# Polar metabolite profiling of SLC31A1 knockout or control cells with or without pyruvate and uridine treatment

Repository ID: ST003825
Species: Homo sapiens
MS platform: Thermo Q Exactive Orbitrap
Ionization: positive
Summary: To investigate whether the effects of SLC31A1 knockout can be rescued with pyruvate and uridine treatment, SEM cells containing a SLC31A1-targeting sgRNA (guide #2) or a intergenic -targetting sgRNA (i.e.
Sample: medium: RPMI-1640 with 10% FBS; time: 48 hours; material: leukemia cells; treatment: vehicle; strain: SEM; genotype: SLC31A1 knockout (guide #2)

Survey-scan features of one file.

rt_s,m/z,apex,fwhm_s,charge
96,758.561,1.3e7,19,1
96,808.579,1.1e7,16,1
96,376.258,1.0e7,12,1
96,782.562,8.5e6,16,1
96,784.577,6.6e6,21,1
96,834.596,4.4e6,16,1
96,434.311,4.2e6,15,1
96,836.605,3.5e6,21,1
96,806.563,3.2e6,13,1
96,832.580,2.9e6,15,1
96,794.598,2.7e6,22,1
96,163.075,2.4e6,25,1
96,730.533,2.3e6,16,1
96,768.581,2.3e6,21,1
96,718.569,2.1e6,27,1
96,772.576,1.9e6,24,1
96,744.550,1.7e6,29,1
96,399.249,1.6e6,12,1
96,756.545,1.3e6,16,1
96,774.592,1.3e6,37,1
96,352.159,1.3e6,10,1
96,780.546,1.1e6,15,1
96,704.518,1.1e6,15,1
96,792.583,1.0e6,18,1
96,81.394,9.2e5,19,-
96,716.553,8.2e5,21,1
96,343.152,8.1e5,13,1
96,718.533,7.6e5,28,1
96,360.179,7.3e5,13,1
96,796.577,6.7e5,27,1
96,858.591,6.7e5,15,1
96,84.284,6.5e5,18,-
96,800.609,6.2e5,28,1
96,87.510,6.0e5,25,-
96,860.607,6.0e5,16,1
96,312.325,5.7e5,12,1
96,89.842,5.5e5,15,-
96,421.316,4.5e5,18,-
96,854.560,4.5e5,12,-
96,328.320,4.4e5,12,-
98,760.576,3.7e7,28,1
98,149.060,1.0e7,10,1
98,315.122,3.9e6,12,1
98,332.148,3.7e6,12,1
98,706.532,3.4e6,24,1
98,746.565,2.7e6,35,1
98,796.614,2.1e6,29,1
98,311.185,1.8e6,12,1
98,766.566,1.2e6,16,1
98,744.586,1.1e6,28,1
98,84.620,8.0e5,28,-
98,820.615,5.0e5,27,1
98,118.065,4.9e5,28,-
98,776.575,4.8e5,10,1
98,798.592,4.4e5,27,1
99,184.073,6.4e5,25,-
99,171.138,5.1e5,28,-
99,692.552,4.5e5,24,1
101,862.619,7.1e5,28,1
102,701.551,9.5e5,18,1
104,703.568,9.1e6,22,1
104,747.605,1.1e6,47,-
104,815.629,7.2e5,52,-
104,78.174,4.4e5,18,-
105,524.370,1.3e6,12,1
105,309.226,5.4e5,15,1
105,675.536,4.9e5,16,1
108,251.185,1.0e6,30,-
110,788.608,1.3e7,53,1
110,746.601,2.2e6,50,-
110,496.339,5.5e5,12,1
110,720.583,5.0e5,46,-
111,520.332,4.6e5,12,1
113,476.305,7.0e5,25,1
114,149.060,6.3e6,22,-
114,790.615,1.6e6,52,-
114,814.625,1.5e6,50,-
114,432.278,7.8e5,28,1
114,772.613,7.3e5,50,-
114,87.623,5.2e5,50,-
119,228.195,2.0e6,55,1
120,264.078,1.0e6,24,1
122,176.070,1.3e6,36,1
123,335.105,3.1e6,36,1
123,160.042,2.3e6,37,-
123,225.196,1.2e6,21,1
128,226.180,3.3e6,21,1
128,459.067,2.5e6,18,1
128,244.190,2.1e6,16,1
132,388.253,1.0e6,27,1
132,198.128,9.2e5,27,1
132,212.164,6.1e5,12,-
134,344.226,1.7e6,13,1
135,249.134,3.1e6,15,1
135,215.978,2.5e6,10,1
135,184.060,9.3e5,12,1
135,300.201,8.3e5,10,1
135,445.051,7.2e5,10,1
135,222.031,6.1e5,10,-
137,774.628,5.2e5,52,-
137,283.174,4.7e5,12,-
138,238.082,3.3e6,21,1
138,348.063,3.0e6,40,1
138,192.159,2.8e6,21,1
138,404.074,1.2e6,10,1
138,325.102,1.2e6,24,1
138,813.677,5.7e5,49,1
138,256.175,4.4e5,13,-
139,239.066,1.2e7,12,1
139,195.076,1.2e6,42,1
144,195.123,3.2e6,34,1
144,121.076,1.8e6,7,-
144,114.091,5.6e5,31,-
150,167.081,3.1e7,33,1
150,121.076,2.1e6,25,1
151,169.097,2.2e6,37,-
151,138.091,1.1e6,30,1
151,431.035,5.5e5,36,1
153,366.073,4.1e6,30,1
153,351.081,7.1e5,30,1
156,323.086,1.2e6,28,1
156,151.096,1.1e6,31,-
157,347.079,5.1e5,33,1
159,279.097,7.2e5,51,1
160,124.063,1.8e6,34,-
160,251.102,6.3e5,31,1
165,102.055,3.1e6,30,1
165,183.076,3.1e6,10,1
165,201.087,1.8e6,9,1
165,417.019,9.8e5,34,-
166,166.097,5.5e7,40,1
166,149.071,7.0e6,44,1
166,190.097,4.5e6,36,1
166,144.982,8.3e5,39,-
166,137.071,8.2e5,37,1
168,155.081,2.7e6,22,1
168,256.093,2.7e6,22,1
168,162.103,4.6e5,19,1
169,200.055,7.6e5,21,1
171,123.055,1.3e6,15,1
171,168.065,4.5e5,56,-
178,313.102,1.0e6,22,1
178,297.107,6.3e5,42,-
178,141.066,4.9e5,19,-
180,125.071,8.6e5,52,-
183,246.170,6.2e5,21,1
183,167.094,5.7e5,39,-
184,594.040,2.3e6,15,1
184,878.870,1.0e6,16,-
186,101.071,4.4e5,6,-
187,307.216,8.7e5,31,1
189,137.071,1.9e6,16,1
189,873.914,1.6e6,19,1
189,466.905,1.4e6,22,1
190,139.087,1.4e6,16,1
190,185.100,4.9e5,23,-
192,289.091,4.2e6,18,1
192,127.039,3.6e6,10,1
192,450.932,3.4e6,21,1
192,290.086,1.7e6,18,1
192,186.076,7.3e5,62,-
192,185.083,5.5e5,21,-
193,101.071,1.6e6,12,1
195,185.092,7.9e7,22,1
195,83.060,1.2e6,108,-
195,186.089,5.9e5,21,-
198,477.949,1.7e6,53,-
198,170.081,1.5e6,22,-
199,127.086,5.8e5,7,-
202,359.107,1.5e6,23,1
205,83.060,1.0e6,6,-
206,232.154,1.4e6,28,1
206,113.071,9.8e5,13,1
206,127.086,6.6e5,10,-
211,83.060,1.1e6,9,-
215,410.939,6.0e5,74,-
222,213.087,2.3e6,75,-
222,232.081,1.2e6,37,1
222,230.066,4.6e5,43,1
224,172.060,1.2e6,25,1
225,445.976,3.1e7,74,1
225,841.940,7.1e5,29,1
227,83.060,9.2e5,15,-
230,180.087,3.6e6,43,1
230,259.081,5.2e5,68,-
231,343.112,4.4e6,35,-
234,74.060,5.1e5,15,-
236,130.050,8.9e5,9,-
237,136.062,9.6e5,7,-
237,344.116,6.5e5,38,-
239,257.077,3.9e7,69,1
242,130.050,1.0e6,10,-
242,157.097,4.7e5,28,1
242,89.996,4.3e5,24,-
245,143.081,2.3e6,24,1
245,83.060,9.9e5,22,-
246,136.062,1.8e6,18,1
246,148.060,5.2e5,7,-
249,114.066,4.4e5,7,-
250,130.050,5.5e5,22,-
253,289.055,5.2e6,24,1
256,114.066,7.7e5,9,-
259,83.060,9.7e5,13,-
259,117.085,4.7e5,19,1
262,120.065,5.2e5,13,-
273,148.060,2.9e6,74,-
279,83.060,7.6e5,10,-
279,120.065,6.6e5,24,1
283,814.928,7.2e6,6,1
283,418.960,5.0e6,6,1
283,434.933,4.9e5,6,1
283,450.932,4.6e5,6,-
284,201.087,1.2e6,46,1
286,166.086,4.3e6,28,1
286,120.081,1.5e6,28,1
287,186.076,8.2e5,61,1
287,175.110,5.4e5,25,-
289,176.113,6.8e6,28,-
289,129.105,3.6e6,27,-
289,83.060,8.0e5,12,-
290,88.076,4.7e5,19,-
293,202.071,9.6e5,25,-
293,130.159,5.0e5,10,-
295,414.004,4.8e7,69,1
295,811.971,3.5e6,68,-
295,378.967,6.9e5,78,1
302,173.092,1.9e6,43,-
304,413.982,4.5e5,64,-
307,220.118,2.4e6,89,1
307,129.105,1.6e6,12,-
307,132.102,9.8e5,7,-
310,814.928,3.7e6,6,1
310,418.960,2.6e6,6,1
311,809.972,1.4e7,68,1
311,415.999,3.9e6,78,1
311,812.972,1.0e6,68,-
311,89.997,7.0e5,62,-
315,353.115,6.9e5,13,1
317,431.091,2.2e6,16,1
317,415.097,1.8e6,16,1
317,438.059,7.2e5,16,1
317,144.982,6.0e5,92,-
321,301.048,3.4e6,22,1
321,192.087,1.5e6,34,1
323,132.102,1.3e7,10,-
324,166.097,1.8e6,27,1
326,127.061,5.2e5,19,-
333,204.123,2.0e6,25,1
333,83.060,9.9e5,27,-
335,263.076,2.1e6,27,1
335,245.065,9.0e5,31,1
338,283.038,7.2e5,59,-
344,231.097,2.4e6,44,1
344,92.110,1.4e6,30,-
345,118.086,2.0e7,24,1
346,132.102,1.4e7,34,1
346,139.119,8.9e6,44,-
346,102.055,8.5e6,10,-
348,86.096,3.4e6,41,1
351,83.060,1.1e6,10,-
352,103.058,5.5e5,10,-
355,156.072,2.6e6,7,-
358,133.032,8.8e5,7,-
361,516.037,5.4e5,38,1
364,203.103,9.7e6,28,1
364,188.071,1.7e6,21,1
364,143.081,1.4e6,34,-
364,133.032,1.3e6,6,-
364,121.069,8.9e5,37,-
367,548.010,9.6e5,18,1
369,102.055,2.3e7,30,1
369,156.072,7.6e6,22,-
369,150.058,3.5e6,21,1
369,138.049,2.5e6,22,-
369,133.032,1.3e6,13,1
369,119.081,8.7e5,24,1
369,84.044,6.2e5,40,-
369,138.076,5.1e5,35,-
374,184.108,1.3e6,13,1
374,214.071,7.9e5,36,-
374,141.066,6.3e5,19,1
374,159.076,5.4e5,22,1
386,102.055,8.2e6,12,-
395,134.081,1.2e6,22,1
395,118.086,1.0e6,13,-
401,102.055,6.3e6,10,-
403,158.154,7.7e5,25,1
406,166.097,8.0e5,18,1
407,203.139,5.4e5,19,1
409,120.065,3.2e7,25,1
409,121.069,1.5e6,25,1
409,84.044,7.4e5,27,1
409,103.039,4.4e5,24,-
410,516.037,5.0e5,19,1
413,165.051,7.1e5,28,-
415,222.097,6.0e6,24,1
415,287.087,5.8e5,15,1
415,219.097,5.4e5,13,1
416,245.076,9.2e5,13,1
416,273.072,6.5e5,15,-
417,257.077,1.2e7,13,1
417,358.123,7.8e5,15,1
417,130.050,6.2e5,15,-
419,275.087,7.4e6,22,1
419,118.086,3.8e6,25,1
419,124.100,2.8e6,12,-
419,303.081,1.7e6,33,1
419,276.071,1.4e6,15,1
419,83.060,1.0e6,46,-
419,139.050,9.2e5,16,-
419,157.061,7.8e5,13,1
419,124.063,7.7e5,12,-
419,387.102,7.4e5,18,1
419,230.186,5.6e5,16,1
420,117.074,4.2e6,7,-
420,170.092,1.3e6,18,1
420,202.071,1.2e6,34,1
420,77.091,6.8e5,13,-
420,116.066,6.7e5,13,-
422,70.065,2.1e6,7,-
423,122.084,1.0e7,9,-
425,184.060,7.8e5,30,-
428,116.071,1.1e8,18,1
428,70.065,2.6e6,12,1
428,115.039,5.8e5,9,-
428,75.075,5.6e5,16,-
429,378.138,7.5e6,16,1
431,245.065,8.3e6,24,1
431,384.152,7.0e5,15,1
431,390.119,5.1e5,30,1
431,321.128,5.1e5,25,-
432,263.076,2.8e7,24,1
432,139.123,7.1e5,180,-
432,115.039,6.0e5,6,1
432,227.055,4.8e5,25,-
434,221.113,2.5e6,43,1
434,285.058,1.0e6,31,1
435,117.074,3.0e6,12,-
438,192.108,7.7e6,16,-
438,182.081,6.0e6,15,1
438,136.076,1.7e6,12,1
438,174.085,1.7e6,15,-
438,145.100,1.7e6,16,-
438,165.054,1.3e6,15,1
438,454.176,6.3e5,13,1
438,444.148,5.0e5,12,1
440,256.093,2.4e7,19,1
440,102.055,4.1e6,52,-
440,212.103,2.2e6,19,1
440,382.133,1.3e6,52,1
440,130.067,5.8e5,16,-
441,189.087,2.4e6,16,1
441,171.076,1.2e6,15,1
441,262.092,1.1e6,24,1
441,150.076,4.8e5,22,-
446,206.102,1.0e6,15,1
446,141.066,4.6e5,51,-
446,122.081,4.3e5,15,-
449,202.119,6.7e5,76,1
450,230.027,4.3e5,66,-
455,162.112,6.9e6,15,1
456,274.103,2.7e6,48,1
456,156.029,1.0e6,13,1
456,230.113,5.2e5,24,1
459,146.118,2.1e6,15,1
459,351.042,4.6e5,10,1
461,329.060,1.0e6,12,1
465,375.090,8.3e5,18,-
467,74.096,1.0e6,61,-
470,252.108,8.6e5,49,1
471,203.066,5.3e6,15,1
471,185.056,1.7e6,15,1
471,175.108,1.4e6,12,1
471,167.045,7.8e5,13,-
471,137.035,5.8e5,15,-
474,166.053,4.2e6,13,1
474,214.071,2.4e6,15,1
474,198.089,6.0e5,12,-
474,172.067,5.2e5,13,-
474,243.047,4.3e5,16,-
476,247.092,1.6e6,37,1
476,323.011,1.0e6,16,1
476,303.048,4.6e5,9,-
477,472.109,5.7e5,9,-
477,306.129,5.1e5,16,-
477,430.090,4.4e5,58,-
479,204.087,1.4e6,28,1
480,247.057,4.7e6,12,1
480,232.081,2.6e6,33,1
480,438.099,1.3e6,10,1
480,155.045,1.3e6,28,1
480,713.061,1.2e6,9,-
480,711.064,1.1e6,9,-
480,202.035,1.0e6,12,-
480,269.039,8.0e5,13,-
480,717.055,5.9e5,9,-
480,244.081,5.2e5,15,-
482,192.050,7.8e7,22,1
482,217.082,1.2e6,12,1
482,715.058,9.8e5,9,-
